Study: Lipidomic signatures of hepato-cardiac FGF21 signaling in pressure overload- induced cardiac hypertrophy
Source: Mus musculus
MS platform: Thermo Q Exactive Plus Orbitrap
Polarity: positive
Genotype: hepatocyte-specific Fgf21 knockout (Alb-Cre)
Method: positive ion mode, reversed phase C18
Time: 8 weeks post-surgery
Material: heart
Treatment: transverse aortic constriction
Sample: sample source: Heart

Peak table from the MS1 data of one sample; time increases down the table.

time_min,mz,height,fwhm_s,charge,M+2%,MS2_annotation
10.71,788.6173,1.1e8,22,1,12,PC 36:1; C44H86NO8P [M+H]+
10.71,785.6547,1.3e7,15,1,13,SM 40:2;O2; C45H89N2O6P [M+H]+
10.71,264.2182,2.3e6,38,-,-,
10.71,780.5920,2.2e6,15,1,-,
10.74,790.5759,2.5e6,13,1,-,C46H81NO7P+
10.74,810.5997,2.0e6,32,1,-,
10.80,796.5862,3.0e6,13,1,-,
10.86,820.5863,3.2e6,13,1,-,
10.89,235.1918,2.6e6,41,-,-,
11.11,720.5549,2.1e6,13,1,-,
11.11,730.5758,1.5e6,15,1,-,
11.14,814.6335,5.0e6,23,1,16,PC 38:2; C46H88NO8P [M+H]+
11.24,264.2182,2.1e6,54,-,-,
11.24,778.5758,1.9e6,15,1,-,
11.42,235.1918,2.8e6,47,-,-,
11.45,746.5707,5.4e6,17,1,14,
11.48,177.1237,1.7e6,239,-,-,
11.80,773.6543,1.1e7,17,1,13,SM 39:1;O2; C44H89N2O6P [M+H]+
11.95,235.1918,2.7e6,19,-,-,
12.26,780.5913,1.7e6,15,1,-,
12.26,826.5734,1.3e6,17,1,-,
12.29,804.5915,1.8e7,15,1,13,C47H83NO7P+
12.32,802.6335,1.4e6,30,1,-,
12.36,235.1918,2.5e6,21,-,-,
12.36,799.6701,2.3e6,18,1,-,SM 41:2;O2; C46H91N2O6P [M+H]+
12.39,264.2182,2.3e6,63,-,-,
12.73,235.1918,2.7e6,19,1,-,
12.79,186.1239,1.8e6,144,-,-,
12.85,177.1237,1.6e6,35,-,-,
13.04,730.5758,2.1e6,11,1,-,
13.10,780.5919,6.5e6,7,-,-,
13.13,813.6853,9.2e7,7,1,14,SM 42:2;O2; C47H93N2O6P [M+H]+
13.13,806.6075,2.2e6,7,-,-,
13.16,787.6696,2.0e8,8,1,12,
13.16,184.0736,9.1e6,8,-,-,
13.19,368.4252,5.4e6,33,1,-,
13.19,264.2182,2.3e6,26,-,-,
13.19,701.6202,2.2e6,17,1,-,
13.19,681.6513,2.2e6,17,1,-,
13.19,816.7197,1.9e6,17,1,-,
13.19,809.6519,1.9e6,8,-,-,
13.23,790.6334,3.5e6,8,1,-,PC 36:0; C44H88NO8P [M+H]+
13.23,235.1918,2.9e6,28,-,-,
13.26,816.6489,1.4e7,9,1,11,PC 38:1; C46H90NO8P [M+H]+
13.41,800.7253,1.4e6,38,1,-,
13.44,698.2563,2.1e6,9,1,-,
13.50,264.2183,3.0e6,26,-,-,
13.53,801.6858,5.3e7,7,1,13,
13.53,235.1918,3.4e6,13,-,-,
13.53,184.0737,2.2e6,9,-,-,
13.81,815.7015,4.6e7,9,1,13,SM 42:1;O2; C47H95N2O6P [M+H]+
13.81,184.0737,1.9e6,7,-,-,
13.81,837.6834,1.6e6,7,-,-,
13.93,772.2752,4.2e6,7,1,44,
13.93,235.1918,3.7e6,9,-,-,
13.93,778.5548,3.6e6,53,1,-,
13.93,264.2182,2.9e6,13,-,-,
14.05,162.1126,1.3e6,33,-,-,
14.08,829.7171,1.5e6,9,-,-,
14.20,235.1918,4.5e6,16,-,-,
14.35,846.2942,3.6e6,13,-,-,
14.59,812.6555,3.1e8,5,1,-,
14.59,795.6296,2.9e8,5,1,-,
14.59,854.7032,1.0e8,5,1,-,
14.59,235.1918,5.4e6,32,-,-,
14.59,252.2182,4.7e6,490,-,-,
14.59,264.2183,4.1e6,58,-,-,
14.59,211.1917,1.5e6,228,-,-,
14.59,236.1867,1.4e6,143,-,-,
14.65,920.3125,3.5e6,9,-,-,
14.68,647.5043,8.0e6,9,1,-,
14.86,599.5047,3.2e7,7,1,-,
14.89,235.1918,4.4e6,15,1,-,
15.04,177.1238,2.2e6,112,-,-,
15.07,601.5203,3.5e6,13,-,-,
15.13,894.7561,5.4e6,6,-,-,
15.13,918.7560,2.7e6,11,1,-,
15.16,944.7716,3.6e7,11,-,-,TG 58:10; C61H98O6 [M+NH4]+
15.19,968.7720,9.5e6,7,-,-,
15.19,235.1918,4.6e6,13,-,-,
15.22,970.7872,5.3e6,7,-,-,
15.22,1068.8608,1.8e6,11,-,-,
15.28,946.7871,1.5e7,9,1,-,
15.37,870.7561,7.0e6,7,1,-,TG 52:5; C55H96O6 [M+NH4]+
15.40,896.7718,5.3e7,5,1,-,TG 54:6; C57H98O6 [M+NH4]+
15.40,264.2183,4.4e6,34,-,-,
15.40,484.3849,2.1e6,359,-,-,
15.43,946.7872,5.1e7,7,1,-,
15.43,1044.8607,1.4e7,11,1,-,
15.43,988.8344,1.3e7,11,1,-,
15.43,1018.8450,1.1e7,7,1,-,
15.43,962.8186,1.0e7,7,1,-,
15.43,235.1919,5.4e6,20,-,-,
15.43,221.1762,5.1e6,197,-,-,C12H21N4+
15.43,998.8169,1.8e6,20,-,-,
15.46,972.8018,3.0e6,20,1,-,
15.55,922.7876,2.2e7,7,1,-,
15.55,948.8031,1.9e7,7,1,-,
15.55,964.8347,6.6e6,14,1,-,
15.55,990.8505,5.8e6,16,1,-,
15.55,1046.8733,5.5e6,12,1,-,
15.55,1021.8644,5.1e6,16,-,-,
15.64,236.1867,1.5e6,68,-,-,
15.66,898.7868,1.2e8,5,1,-,TG 54:5; C57H100O6 [M+NH4]+
15.66,996.8604,3.2e7,5,-,-,
15.66,204.1578,1.2e7,358,-,-,
15.66,235.1918,5.2e6,13,1,-,
15.66,264.2183,4.5e6,48,-,-,
15.66,186.1240,4.4e6,55,-,-,
15.66,200.1397,2.2e6,88,-,-,
15.66,280.2132,2.0e6,264,-,-,
15.66,816.7205,1.9e6,45,-,-,
15.66,800.7254,1.4e6,68,-,-,
15.66,202.1189,1.3e6,79,-,-,
15.69,923.7907,1.5e7,5,1,-,
15.69,948.8030,1.2e7,7,1,-,
15.69,896.7718,8.2e6,7,1,-,TG 54:6; C57H98O6 [M+NH4]+
15.69,1020.8611,6.6e6,14,-,-,
15.69,1022.8745,3.1e6,18,-,-,
15.69,229.1741,2.3e6,229,-,-,
15.69,528.4116,2.3e6,360,-,-,
15.73,974.8189,4.4e6,9,1,-,TG 60:9; C63H104O6 [M+NH4]+
15.73,966.8491,3.0e6,16,-,-,
15.82,950.8142,4.4e6,21,1,-,TG 58:7; C61H104O6 [M+NH4]+
15.82,1048.8896,1.5e6,9,-,-,
15.90,900.8030,5.4e7,5,1,-,
15.90,572.4377,2.9e6,362,-,-,C28H62NO10+
15.93,926.8180,1.0e7,11,-,-,TG 56:5; C59H104O6 [M+NH4]+
15.93,235.1919,4.7e6,18,-,-,
15.93,1024.8912,3.4e6,9,-,-,
16.17,660.4903,2.9e6,357,-,-,
16.17,704.5165,2.5e6,359,-,-,
16.35,264.2182,3.4e6,16,-,-,
16.35,162.1126,1.6e6,66,-,-,
16.80,264.2182,2.9e6,19,-,-,
17.03,264.2182,3.3e6,16,-,-,
17.15,162.1126,1.7e6,71,-,-,
17.30,160.0759,1.3e6,364,-,-,
17.42,221.1762,4.0e6,71,-,-,C12H21N4+
17.65,221.1762,4.4e6,11,-,-,
17.89,221.1762,4.3e6,19,-,-,C12H21N4+
18.16,198.1855,1.6e6,366,-,-,
18.19,296.2220,2.6e6,340,-,-,
18.25,257.1860,3.6e6,352,-,-,
18.28,236.1651,2.1e6,364,-,-,
18.42,272.2220,3.0e6,370,-,-,
18.42,748.5429,2.2e6,360,-,-,
18.42,311.1965,1.8e6,335,-,-,
18.42,297.1809,1.8e6,345,-,-,
18.45,150.0916,1.3e6,319,-,-,
18.54,177.1467,2.9e6,351,-,-,
18.54,215.1837,1.5e6,431,-,-,
18.60,252.1231,3.5e6,366,-,-,
18.66,224.1759,2.7e7,360,1,-,
18.66,306.2652,1.5e7,327,-,-,
18.66,258.2064,9.3e6,366,-,-,
18.66,184.1697,7.6e6,370,1,-,
18.66,174.1128,4.9e6,360,-,-,
18.66,253.1547,2.9e6,365,-,-,
18.66,616.4640,2.8e6,359,-,-,C30H66NO11+
18.66,333.2762,2.7e6,272,-,-,
18.66,199.1525,2.5e6,394,-,-,
18.66,239.1947,2.1e6,358,-,-,
18.66,277.2275,2.1e6,341,-,-,
18.66,557.3992,2.0e6,246,1,-,
18.66,267.2067,1.7e6,358,-,-,
18.66,293.2166,1.6e6,315,-,-,
18.66,216.1597,1.6e6,375,-,-,
18.66,543.3836,1.4e6,244,-,-,
18.69,306.2289,4.0e6,343,-,-,
18.69,202.1441,3.4e6,364,-,-,
18.72,159.1044,1.5e6,338,-,-,
18.81,176.1437,2.2e7,358,-,-,C12H18N+
18.81,296.2332,1.6e6,330,-,-,
18.81,259.2098,1.6e6,355,-,-,
18.84,244.1908,6.2e6,362,1,-,
18.84,234.1854,4.8e6,358,-,-,
18.84,347.2919,3.8e6,292,-,-,
18.84,279.2067,3.5e6,363,-,-,
18.84,224.1648,1.8e6,362,-,-,
18.84,156.1025,1.6e6,363,-,-,
18.84,440.3586,1.6e6,364,-,-,
18.87,292.2495,4.1e7,296,1,-,
18.87,162.1279,1.1e7,366,-,-,C11H16N+
18.87,292.2133,9.9e6,346,-,-,
18.87,792.5694,1.8e6,359,-,-,
18.87,242.2114,1.3e6,359,-,-,
18.90,332.2809,3.5e6,281,-,-,
18.90,307.2684,2.7e6,301,-,-,
18.90,297.2172,2.2e6,316,-,-,
18.93,237.1600,2.6e7,362,1,7,C13H21N2O2+
18.93,270.2176,1.3e7,325,1,-,
18.93,284.2333,9.5e6,320,-,-,
18.93,263.2119,4.9e6,363,-,-,
18.93,206.1542,4.7e6,325,-,-,
18.93,220.1698,4.5e6,343,-,-,C14H22NO+
18.93,298.2489,2.5e6,319,-,-,
18.93,258.1814,2.4e6,222,-,-,
18.93,295.2016,2.1e6,276,-,-,
18.93,267.1704,1.9e6,365,-,-,
18.93,281.1860,1.4e6,358,-,-,
18.95,203.1545,9.2e7,362,-,-,C13H19N2+
18.95,236.1759,8.6e7,321,1,6,C13H22N3O+
18.95,217.1702,2.7e7,296,1,-,C14H21N2+
18.95,256.2020,2.4e7,325,1,24,
18.95,277.2024,2.0e7,227,1,-,
18.95,241.1911,1.3e7,361,1,31,C13H25N2O2+
18.95,261.1962,9.5e6,294,1,18,
18.95,360.3625,7.5e6,129,-,-,C25H46N+
18.95,230.1501,6.2e6,10,-,-,
18.95,237.1961,6.1e6,358,-,-,
18.95,233.1651,5.9e6,330,-,-,
18.95,283.2492,5.8e6,301,-,-,
18.95,293.2223,5.0e6,129,-,-,
18.95,231.1857,4.6e6,251,-,-,
18.95,308.2332,4.6e6,208,-,-,
18.95,306.2177,4.1e6,127,-,-,
18.95,244.1657,3.8e6,21,-,-,
18.95,208.1334,3.5e6,274,-,-,
18.95,192.1233,2.9e6,15,-,-,
18.95,191.1398,2.8e6,14,-,-,
18.95,284.2443,2.6e6,42,-,-,
18.95,296.1969,2.5e6,261,-,-,
18.95,275.2119,1.8e6,229,-,-,
18.95,241.1547,1.8e6,345,-,-,
18.95,239.1391,1.7e6,341,-,-,
18.95,265.1548,1.5e6,260,-,-,
18.95,291.2068,1.4e6,256,-,-,
18.95,320.2333,1.4e6,310,-,-,
18.98,222.1603,1.7e8,12,1,-,C12H20N3O+
18.98,163.1232,8.5e7,8,1,-,C10H15N2+
18.98,176.1186,3.3e7,7,1,-,
18.98,332.3312,2.0e7,253,1,-,
18.98,179.1181,1.4e7,354,1,-,
18.98,238.1551,1.3e7,21,1,-,
18.98,161.1075,1.3e7,60,1,18,
18.98,193.1338,1.2e7,317,1,-,
18.98,174.1280,1.2e7,356,1,25,
18.98,211.1443,1.2e7,44,1,-,
18.98,254.2226,1.1e7,12,-,-,
18.98,284.3311,8.7e6,8,-,-,
18.98,290.2227,8.0e6,21,-,-,
18.98,190.1342,7.7e6,12,-,-,
18.98,259.1806,7.6e6,10,-,-,
18.98,190.1230,7.1e6,12,-,-,
18.98,175.1233,7.0e6,12,-,-,
18.98,307.2604,6.3e6,10,-,-,
18.98,220.1447,5.8e6,281,-,-,
18.98,202.1188,5.7e6,10,-,-,
18.98,206.1290,5.4e6,8,-,-,
18.98,291.2179,5.1e6,154,-,-,
18.98,280.2019,5.1e6,17,-,-,
18.98,150.1280,4.6e6,252,-,-,C10H16N+
18.98,284.2121,4.5e6,14,-,-,
18.98,243.1704,4.3e6,319,-,-,
18.98,266.1863,4.1e6,129,-,-,
18.98,153.1025,3.7e6,337,-,-,
18.98,259.1917,3.7e6,10,-,-,
18.98,246.1602,3.6e6,17,-,-,
18.98,201.1600,3.4e6,365,-,-,
18.98,256.1809,3.4e6,8,-,-,
18.98,301.2387,3.4e6,281,-,-,
18.98,247.1442,3.3e6,22,-,-,
18.98,188.1436,3.1e6,8,-,-,
18.98,282.1812,3.1e6,24,-,-,
18.98,218.1543,3.0e6,7,-,-,
18.98,201.1389,2.9e6,10,-,-,
18.98,216.1345,2.7e6,10,-,-,
18.98,260.1758,2.7e6,62,-,-,
18.98,178.1076,2.6e6,14,-,-,
18.98,302.2227,2.6e6,14,-,-,
18.98,254.1863,2.4e6,62,-,-,
18.98,321.2761,2.3e6,21,-,-,
18.98,268.1655,2.3e6,19,-,-,
18.98,204.1386,2.3e6,9,-,-,
18.98,219.1606,2.3e6,53,-,-,
18.98,304.2383,2.2e6,15,-,-,
18.98,316.2384,2.2e6,10,-,-,
18.98,278.1864,2.1e6,254,-,-,
18.98,317.2336,2.0e6,14,-,-,
18.98,361.3076,1.9e6,12,-,-,
18.98,309.2284,1.9e6,19,-,-,
18.98,227.1391,1.9e6,267,-,-,
18.98,187.1443,1.8e6,306,-,-,
18.98,254.1499,1.7e6,19,-,-,
18.98,283.2128,1.7e6,65,-,-,
18.98,275.1755,1.6e6,40,-,-,
18.98,295.2491,1.6e6,15,-,-,
18.98,157.0973,1.6e6,17,-,-,
18.98,331.2493,1.5e6,37,-,-,
18.98,286.1915,1.5e6,7,-,-,
18.98,335.2442,1.4e6,122,-,-,
18.98,269.2223,1.3e6,303,-,-,
19.01,191.1545,1.6e8,37,1,1,C12H19N2+
19.01,177.1389,8.9e7,17,1,-,C11H17N2+
19.01,246.1966,6.0e7,12,1,-,
19.01,276.2071,4.7e7,12,1,6,
19.01,228.1708,4.5e7,15,1,22,C11H22N3O2+
19.01,237.1711,4.3e7,14,1,-,
19.01,211.1807,3.8e7,261,1,-,
19.01,194.1654,3.6e7,16,1,-,
19.01,197.1651,3.4e7,17,1,-,
19.01,232.1810,3.2e7,12,1,-,C14H22N3+
19.01,277.2386,3.1e7,10,1,8,
19.01,241.2023,2.9e7,12,-,-,
19.01,165.1389,2.2e7,17,1,-,
19.01,248.2122,2.0e7,14,1,17,
19.01,260.2122,1.9e7,12,1,-,C16H26N3+
19.01,195.1495,1.9e7,330,1,-,C11H19N2O+
19.01,264.2182,1.8e7,12,1,17,
19.01,278.2339,1.8e7,62,1,8,
19.01,208.1810,1.7e7,14,1,-,C12H22N3+
19.01,196.1811,1.7e7,14,1,-,C11H22N3+
19.01,206.1654,1.5e7,15,1,-,
19.01,225.2073,1.5e7,10,1,-,
19.01,242.1863,1.5e7,17,1,71,
19.01,151.1232,1.4e7,14,-,-,
19.01,229.1701,1.3e7,10,-,-,
19.01,211.1917,1.3e7,10,1,-,C11H23N4+
19.01,275.2231,1.2e7,14,1,-,
19.01,245.1650,1.2e7,10,-,-,
19.01,160.1123,1.1e7,315,1,19,C11H14N+
19.01,192.1497,1.1e7,15,1,-,
19.01,291.2542,1.1e7,10,-,-,
19.01,179.1544,1.1e7,17,-,-,
19.01,253.1659,1.0e7,16,-,-,
19.01,255.2179,1.0e7,14,-,-,
19.01,193.1701,9.9e6,15,1,44,
19.01,223.1918,9.7e6,14,-,-,C12H23N4+
19.01,167.1181,9.5e6,330,-,-,
19.01,180.1497,9.2e6,24,1,-,C10H18N3+
19.01,234.1967,8.8e6,12,1,23,
19.01,182.1655,8.7e6,28,-,-,
19.01,213.1599,8.4e6,17,-,-,
19.01,220.1811,8.3e6,14,1,-,C13H22N3+
19.01,196.1447,8.1e6,21,-,-,
19.01,227.1867,7.8e6,12,-,-,
19.01,267.2542,7.5e6,15,1,-,
19.01,221.1763,7.4e6,33,-,-,C12H21N4+
19.01,210.1603,7.4e6,35,-,-,C11H20N3O+
19.01,231.1493,7.3e6,10,-,-,
19.01,197.1288,6.6e6,265,-,-,C10H17N2O2+
19.01,240.2070,6.5e6,15,-,-,
19.01,287.2118,6.5e6,8,-,-,
19.01,266.2338,6.4e6,14,-,-,
19.01,208.1447,6.0e6,17,-,-,
19.01,293.2335,5.9e6,15,-,-,
19.01,273.2074,5.7e6,106,-,-,
19.01,226.1915,5.6e6,15,-,-,
19.01,252.1707,5.5e6,63,-,-,
19.01,222.1964,5.4e6,17,-,-,
19.01,281.2335,5.3e6,15,-,-,
19.01,233.1762,5.3e6,12,-,-,
19.01,290.2339,5.3e6,321,-,-,
19.01,166.1341,5.2e6,17,-,-,
19.01,280.2495,5.0e6,60,-,-,
19.01,263.1755,4.9e6,16,1,-,
19.01,239.2230,4.9e6,15,-,-,
19.01,265.2386,4.8e6,12,-,-,
19.01,263.1867,4.6e6,26,-,-,
19.01,300.2070,4.6e6,12,-,-,
19.01,249.1711,4.6e6,23,-,-,
19.01,287.2229,4.6e6,12,-,-,
19.01,154.1340,4.6e6,17,-,-,
19.01,274.2278,4.3e6,12,-,-,
19.01,253.2386,4.2e6,14,-,-,
19.01,247.1806,4.2e6,263,-,-,
19.01,288.2434,4.2e6,10,-,-,
19.01,247.1917,4.1e6,14,-,-,
19.01,267.1815,4.1e6,21,-,-,
19.01,168.1497,4.1e6,15,-,-,C9H18N3+
19.01,229.1549,3.9e6,152,-,-,
19.01,157.1701,3.7e6,12,-,-,
19.01,304.2496,3.6e6,281,-,-,
19.01,185.2014,3.6e6,14,-,-,
19.01,164.1185,3.5e6,37,-,-,
19.01,266.1975,3.4e6,16,-,-,
19.01,152.1184,3.4e6,14,-,-,
19.01,294.2175,3.4e6,42,-,-,
19.01,261.2074,3.2e6,54,-,-,
19.01,167.1545,3.2e6,47,-,-,
19.01,165.1025,3.1e6,354,-,-,
19.01,212.1395,3.1e6,19,-,-,
19.01,261.1599,3.1e6,14,-,-,
19.01,264.1707,3.0e6,101,-,-,
19.01,225.1710,3.0e6,17,-,-,
19.01,209.2014,3.0e6,10,-,-,
19.01,268.2019,3.0e6,159,-,-,
19.01,221.2015,2.9e6,15,-,-,
19.01,278.1976,2.9e6,28,-,-,
19.01,201.1236,2.9e6,17,-,-,
19.01,289.2386,2.9e6,17,-,-,
19.01,314.2226,2.8e6,12,-,-,
19.01,305.2336,2.8e6,33,-,-,
19.01,224.2122,2.8e6,14,-,-,
19.01,252.1818,2.8e6,18,-,-,
19.01,183.1132,2.8e6,42,-,-,
19.01,209.1762,2.7e6,10,-,-,
19.01,255.1815,2.7e6,21,-,-,
19.01,268.2382,2.7e6,12,-,-,
